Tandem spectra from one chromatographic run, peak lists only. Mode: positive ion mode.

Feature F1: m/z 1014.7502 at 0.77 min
122.925 446
242.926 131
286.849 120
338.862 166
354.836 202
490.812 93
506.784 97
532.770 222
558.802 119
560.762 342
574.774 128
582.748 436
600.759 715
626.784 83
628.747 174
634.717 718
650.705 1000
656.701 219
668.743 272
672.676 415
674.707 179
690.685 292
696.738 215
702.699 156
718.712 593
736.731 101
740.663 176
758.674 112
764.717 146
770.687 95
786.697 658
808.642 211
826.658 163
832.702 90
854.676 611
876.637 350

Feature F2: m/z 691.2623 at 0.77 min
90.977 125
122.925 141
150.920 52
158.964 68
225.855 58
226.952 77
322.888 171
338.861 51
350.834 56
368.847 66
415.167 87
418.827 66
463.207 59
486.770 119
503.240 72
519.262 1000
526.852 102
527.288 83
547.259 58
549.269 74
557.240 71
565.251 94
586.678 114
615.242 73
622.701 56
623.274 190
626.675 92

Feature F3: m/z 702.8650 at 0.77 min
90.978 290
122.926 61
150.922 95
158.967 377
226.928 54
226.956 1000
362.933 152
384.827 55
430.921 59
502.741 42
504.751 87
520.722 60
531.271 208
635.285 43

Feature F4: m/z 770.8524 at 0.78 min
158.964 83
226.952 216
387.177 63
389.191 110
399.175 85
455.163 58
479.272 932
491.272 86
501.253 137
504.741 64
531.264 105
547.260 1000
555.291 135
559.260 200
569.242 290
577.271 339
581.242 79
585.242 49
597.238 64
599.254 66
635.271 65
643.240 44
650.285 55
651.273 458
673.253 833

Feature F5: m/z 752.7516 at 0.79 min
114.082 70
164.930 316
214.899 99
244.897 178
262.908 1000
298.826 100
335.663 89
421.266 124
440.765 175
458.773 199
556.751 117

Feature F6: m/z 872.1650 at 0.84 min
339.015 53
369.025 49
414.109 61
427.116 80
444.142 200
457.125 1000
458.134 57
518.142 527
584.201 132
588.111 68
658.199 90
676.210 726

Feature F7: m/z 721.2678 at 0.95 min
84.888 41
86.061 79
89.109 131
131.084 91
159.080 51
218.120 54
247.182 76
272.092 52
334.216 88
359.125 71
377.135 60
465.242 155
592.490 42
623.316 1000
645.332 40

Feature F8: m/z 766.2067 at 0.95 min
178.959 69
182.121 68
414.112 129
427.120 102
429.134 104
444.149 233
457.130 1000
518.148 288
584.202 133
588.116 533
658.217 87
676.216 299

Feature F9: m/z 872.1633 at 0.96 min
141.100 57
168.097 72
221.154 74
260.198 65
429.133 79
444.142 256
457.127 1000
518.143 374
584.201 159
588.112 479
658.203 93
676.214 792

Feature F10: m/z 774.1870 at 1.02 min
311.080 48
339.014 83
369.026 51
383.090 45
388.129 57
414.109 86
427.115 121
444.142 198
457.125 1000
458.132 52
518.141 365
584.199 113
658.201 54
676.211 214

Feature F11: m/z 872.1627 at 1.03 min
133.057 45
152.146 48
166.158 59
414.108 77
427.120 73
444.145 214
457.127 1000
465.085 52
518.144 468
584.203 139
633.875 55
676.213 588

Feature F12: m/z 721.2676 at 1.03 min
86.061 60
89.109 113
131.084 78
159.079 61
247.181 91
272.092 52
334.216 89
359.125 47
377.137 44
414.113 45
457.135 154
465.239 163
623.312 1000

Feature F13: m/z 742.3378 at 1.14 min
89.109 178
114.057 42
131.084 272
150.057 91
159.079 97
184.148 61
191.070 94
218.117 107
219.065 63
272.093 99
331.132 110
349.142 168
359.127 48
377.138 45
437.245 67
507.214 330
577.295 44
594.302 71
595.315 1000

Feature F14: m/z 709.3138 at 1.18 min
86.061 140
88.077 62
89.108 77
105.104 44
113.072 65
114.056 59
131.083 105
150.058 99
159.078 50
167.120 113
184.148 329
247.182 67
253.170 49
271.182 178
334.213 45
402.207 210
412.188 48
465.241 43
560.279 1000
623.316 113

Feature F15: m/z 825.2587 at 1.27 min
265.112 76
283.123 244
311.020 49
311.081 49
339.016 77
340.107 45
341.031 42
357.109 66
368.103 49
369.026 57
383.090 64
388.128 63
399.123 66
414.109 125
427.116 111
429.132 178
431.066 60
444.142 184
457.126 1000
458.134 51
489.156 49
496.100 45
518.142 327
563.224 64
570.102 64
584.201 154
588.112 510
602.209 48
658.200 150
676.211 387
825.258 217

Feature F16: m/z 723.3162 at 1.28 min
86.061 286
89.109 401
113.073 152
114.057 88
131.084 262
159.079 220
191.069 83
200.106 43
218.118 102
219.065 44
241.087 52
247.181 207
272.094 78
283.128 266
284.129 41
300.086 61
331.129 56
334.215 216
359.126 99
372.111 69
387.123 51
390.121 44
441.133 49
465.239 182
517.192 41
535.204 46
605.304 52
623.188 40
623.313 1000

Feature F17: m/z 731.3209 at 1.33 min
86.061 370
89.109 373
108.046 516
109.054 96
110.062 67
113.073 186
114.057 146
131.084 270
159.077 110
167.119 82
173.058 72
184.148 162
191.067 74
199.074 96
211.112 73
218.117 91
227.071 135
233.165 177
247.180 104
267.103 170
296.091 74
320.198 122
334.216 250
369.108 89
429.139 230
465.242 89
489.159 70
542.262 85
560.279 142
588.122 460
588.272 65
589.121 69
623.307 72
637.291 1000
638.295 286
713.324 277

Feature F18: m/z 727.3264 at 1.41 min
86.061 51
89.109 565
90.112 66
117.104 53
131.084 179
150.057 150
155.084 47
167.119 55
184.148 177
185.150 82
199.075 75
209.060 140
218.118 316
219.121 135
227.071 135
268.097 54
283.127 48
296.055 51
296.094 236
297.097 120
314.104 57
408.158 56
409.162 85
426.172 124
427.174 165
444.182 322
445.185 419
473.178 62
532.285 145
533.286 369
543.267 70
560.279 350
561.282 863
578.290 375
579.293 1000
710.335 92

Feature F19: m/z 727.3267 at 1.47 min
86.061 48
89.109 450
131.084 125
150.057 160
167.121 44
184.148 181
199.075 50
200.107 46
209.059 107
218.118 305
227.070 96
251.155 55
268.098 59
296.094 260
314.105 105
324.089 44
342.099 45
390.150 66
408.160 93
426.171 178
444.182 479
454.167 51
472.176 94
532.282 365
542.268 83
560.279 834
578.290 1000
727.335 110

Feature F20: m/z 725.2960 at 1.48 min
86.055 182
86.062 1000
89.102 121
89.109 789
104.036 148
113.064 70
113.073 512
114.057 160
131.085 157
159.079 70
160.064 113
167.121 65
183.043 82
184.148 67
188.060 212
191.071 125
200.107 118
200.144 132
212.144 77
218.118 68
229.171 126
233.082 165
246.113 114
247.183 623
261.078 162
316.204 80
334.217 517
364.102 87
374.093 232
392.105 196
415.119 96
433.132 193
443.116 114
461.129 140
479.135 69
707.296 82

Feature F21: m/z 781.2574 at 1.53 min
115.086 76
174.055 47
243.080 921
261.090 1000
607.305 100
608.308 161

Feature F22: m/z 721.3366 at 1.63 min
86.061 252
89.109 383
96.961 52
113.073 173
115.088 59
123.057 50
131.084 199
150.056 93
159.079 99
184.147 90
191.069 85
199.075 52
200.141 60
201.054 82
212.145 51
218.117 79
247.181 254
272.091 86
334.215 257
359.128 74
377.138 119
465.239 298
589.542 54
623.312 1000
661.026 60
663.343 110
689.364 72

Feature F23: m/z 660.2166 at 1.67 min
86.060 44
311.020 75
326.031 99
339.015 132
357.109 76
369.025 70
383.090 50
414.113 54
427.115 107
444.142 92
457.125 1000

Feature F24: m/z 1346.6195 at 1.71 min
184.144 52
1109.477 279
1179.557 131
1197.575 1000
1346.621 611

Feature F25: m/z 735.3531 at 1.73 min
86.061 132
89.109 161
98.062 49
115.088 433
131.084 235
154.125 143
155.157 363
159.079 157
166.137 54
167.085 50
167.121 411
184.111 114
184.127 56
184.148 1000
186.163 67
187.075 66
202.122 70
251.228 217
252.212 171
256.170 47
268.171 58
269.239 276
271.182 52
272.093 51
282.078 57
287.250 328
300.089 101
356.273 57
359.128 64
374.284 126
519.215 71
573.263 124
588.274 269
590.291 385
673.365 202
691.376 278

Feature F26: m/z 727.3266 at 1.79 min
86.061 172
89.109 211
98.062 68
113.073 85
114.057 75
121.030 78
122.062 105
131.084 103
190.090 154
207.117 272
229.087 51
235.112 531
239.071 69
247.181 172
257.082 59
263.108 1000
298.110 59
316.120 59
322.146 54
334.215 284
348.126 182
376.122 84
394.133 207
435.160 63
445.144 52
453.171 127
463.155 83
465.240 192
480.182 74
498.193 66
579.254 64
590.291 154
611.245 51
621.227 85
639.239 119
709.330 130

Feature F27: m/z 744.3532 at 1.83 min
86.061 50
89.109 194
114.057 51
131.084 315
150.057 95
159.079 112
184.148 56
191.070 107
218.118 118
219.066 65
272.093 102
331.131 111
349.142 184
359.127 63
377.138 46
437.246 78
507.215 369
595.317 1000
744.357 115

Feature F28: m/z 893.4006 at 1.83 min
131.081 136
150.054 48
159.076 54
184.144 52
191.065 60
218.113 64
272.088 59
331.125 75
349.135 116
437.239 55
507.204 300
560.268 44
595.305 1000
726.341 52
744.352 444
893.396 45

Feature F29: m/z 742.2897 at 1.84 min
86.061 1000
89.109 932
113.073 520
114.057 145
115.088 139
131.084 194
150.058 107
167.121 95
184.148 139
191.070 130
200.107 119
200.143 127
204.069 398
205.053 884
218.117 121
222.080 339
229.170 126
232.065 115
246.113 116
247.181 751
250.076 109
278.071 516
334.216 584
345.080 130
359.125 92
363.089 241
381.101 188
391.086 423
409.097 131
432.113 106
450.124 293
460.108 225
465.239 135
468.133 95
478.119 150
724.293 106

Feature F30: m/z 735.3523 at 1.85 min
86.061 559
89.109 708
113.073 344
114.057 197
115.088 524
131.084 197
137.073 118
140.146 118
143.084 594
154.125 260
184.148 133
199.148 587
200.107 128
218.117 117
227.071 154
227.143 460
229.170 167
238.160 161
240.176 158
247.181 490
296.094 137
312.162 279
334.216 528
340.157 414
358.168 220
399.196 222
409.180 134
427.193 128
560.281 508
588.276 452
590.292 291
628.347 150
645.372 422
656.345 146
673.368 1000
691.378 766

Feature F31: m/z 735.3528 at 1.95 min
86.061 495
89.109 449
113.073 236
114.057 161
115.089 332
131.084 169
137.073 89
140.146 119
143.084 450
154.125 152
199.148 464
200.107 101
218.118 99
227.071 108
227.144 344
229.171 86
238.160 126
240.176 141
246.114 83
247.182 427
256.098 112
312.162 220
334.215 414
340.158 258
358.168 149
399.196 135
465.240 100
472.178 106
560.280 344
588.275 322
590.291 299
628.343 177
645.370 401
656.340 111
673.366 1000
691.377 864

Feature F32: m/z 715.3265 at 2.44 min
84.082 84
86.061 348
89.109 356
98.061 110
109.030 107
110.062 102
113.073 166
114.057 128
131.084 100
178.090 446
195.116 312
223.112 588
239.071 85
247.181 301
251.108 1000
298.110 93
310.145 98
316.119 79
326.106 93
334.215 373
336.126 254
364.121 141
382.133 291
423.162 108
433.144 99
441.171 174
451.154 92
465.240 169
468.183 92
581.232 83
590.290 178
609.228 136
627.238 159
683.312 205
687.346 87
697.330 241

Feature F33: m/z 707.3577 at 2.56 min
84.082 124
86.061 1000
86.098 49
89.109 513
113.073 365
114.057 144
115.088 61
117.104 58
122.073 111
129.104 63
131.084 343
150.057 70
159.078 73
171.079 49
173.058 71
191.070 92
200.142 65
215.143 191
218.116 56
219.064 53
229.171 75
236.092 71
243.109 58
243.139 714
246.111 73
247.181 386
316.202 58
331.129 51
334.215 387
356.152 86
359.126 177
374.158 60
377.138 113
447.228 47
465.239 459
679.361 54

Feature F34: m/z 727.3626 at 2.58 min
86.098 85
89.109 77
131.084 53
150.057 111
159.079 75
191.070 41
202.195 133
272.093 90
289.230 82
359.126 41
420.255 159
578.327 1000

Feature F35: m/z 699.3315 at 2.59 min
84.076 54
84.083 144
86.062 291
86.098 265
89.109 71
98.062 51
113.073 50
115.089 80
122.074 98
127.089 55
129.105 73
131.084 52
143.085 173
143.121 82
150.058 47
155.084 60
171.080 672
189.090 48
199.076 89
203.144 141
228.104 77
256.100 283
256.172 198
281.131 134
284.169 398
299.142 59
327.137 139
373.219 1000
497.213 151
523.211 56
541.237 62
543.237 76
550.223 75
567.255 112
582.295 64
610.300 83

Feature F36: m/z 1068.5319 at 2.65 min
141.066 30
169.133 113
197.129 61
204.135 76
213.087 35
256.129 28
270.111 31
283.140 43
299.137 53
301.152 111
309.121 272
311.173 136
318.178 245
327.131 135
363.963 28
368.194 43
386.206 43
438.165 261
456.174 149
496.289 48
497.273 103
514.300 684
555.241 52
613.370 52
1051.518 31
1068.533 1000

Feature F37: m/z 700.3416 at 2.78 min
84.082 261
86.061 409
86.098 173
89.109 191
110.073 383
113.072 111
115.088 166
116.072 134
122.073 365
127.089 160
129.104 213
150.057 255
155.083 113
171.079 139
187.111 226
189.089 116
214.101 1000
232.113 456
241.113 272
249.102 96
252.080 97
259.091 132
259.124 753
266.129 189
270.093 530
287.120 337
299.178 233
304.146 240
323.152 113
357.181 99
398.153 143
415.181 369
436.239 236
551.303 240
557.294 205
585.291 412

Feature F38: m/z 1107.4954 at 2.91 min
129.102 55
159.076 40
184.143 40
204.065 61
217.202 167
218.114 49
220.098 56
247.176 154
248.180 46
256.129 51
334.142 49
334.208 50
335.210 61
353.218 578
354.221 258
615.241 44
696.284 57
710.280 71
711.255 60
727.289 206
728.291 376
738.276 100
750.339 66
751.345 86
755.284 566
756.286 1000
1076.489 686
1090.484 48

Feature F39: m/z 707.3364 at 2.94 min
84.082 121
86.062 243
89.109 91
115.088 45
120.083 132
122.074 64
127.089 64
129.068 40
129.104 40
131.084 47
143.085 120
145.080 82
155.085 75
161.095 46
171.080 311
173.095 54
177.106 45
187.111 51
212.108 211
218.117 45
230.133 52
242.119 248
258.097 43
258.130 137
286.126 377
291.209 53
331.123 74
331.170 1000
349.196 84
371.143 51
417.153 55
689.339 65

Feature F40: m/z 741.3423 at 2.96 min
84.082 211
86.061 1000
86.098 77
89.109 390
113.073 254
114.057 115
115.088 133
122.073 133
127.089 162
129.104 66
131.084 299
143.083 67
150.057 70
155.083 71
159.079 65
171.079 97
184.146 68
187.111 82
200.106 83
200.143 63
213.127 82
219.063 70
226.122 75
229.168 87
246.112 70
247.181 296
249.128 294
277.124 432
285.124 58
334.215 277
359.128 109
377.139 75
379.202 58
382.182 172
408.149 72
465.240 223

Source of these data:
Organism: Burkholderia
Acquired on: Orbitrap ID-X
Extract: XAD resin
Method: Orbitrap ID-X LC-MS/MS
Dataset: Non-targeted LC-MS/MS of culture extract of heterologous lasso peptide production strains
